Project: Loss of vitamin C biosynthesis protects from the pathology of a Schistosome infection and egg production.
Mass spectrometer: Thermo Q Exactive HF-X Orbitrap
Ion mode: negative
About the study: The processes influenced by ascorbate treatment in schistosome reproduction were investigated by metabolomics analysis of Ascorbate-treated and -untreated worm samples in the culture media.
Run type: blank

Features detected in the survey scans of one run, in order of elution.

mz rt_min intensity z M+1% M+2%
134.895 5.80 1.5e6 - - -
170.997 5.80 1.5e6 - - -
175.072 5.80 1.0e6 - - -
105.019 5.80 9.9e5 - - -
144.030 5.80 7.1e5 - - -
141.067 5.80 6.3e5 - - -
153.067 5.80 5.1e5 - - -
171.078 5.80 4.9e5 - - -
145.062 5.80 4.6e5 - - -
132.030 5.80 3.5e5 - - -
137.036 5.80 3.3e5 - - -
498.176 5.81 1.4e6 - - -
152.886 5.81 7.9e5 - - -
134.865 5.81 6.4e5 - - -
239.060 5.81 5.1e5 - - -
116.035 5.81 4.7e5 - - -
216.099 5.81 4.6e5 - - -
136.892 5.81 4.0e5 - - -
116.050 5.81 3.1e5 - - -
173.057 5.81 3.1e5 - - -
126.020 5.81 3.0e5 - - -
470.192 5.81 2.6e5 - - -
294.994 5.81 2.5e5 - - -
112.012 5.81 2.5e5 - - -
85.029 5.81 2.4e5 - - -
219.099 5.81 2.3e5 - - -
481.161 5.81 1.9e5 - - -
129.092 5.81 1.6e5 - - -
332.146 5.83 1.2e6 1 21 -
246.110 5.83 6.5e5 - - -
227.016 5.83 4.9e5 - - -
192.051 5.83 3.8e5 - - -
113.991 5.83 3.5e5 - - -
453.199 5.83 3.5e5 - - -
356.146 5.83 3.2e5 - - -
373.173 5.83 2.9e5 - - -
271.950 5.83 2.6e5 - - -
114.936 5.83 2.4e5 - - -
95.980 5.83 2.3e5 - - -
96.009 5.83 2.1e5 - - -
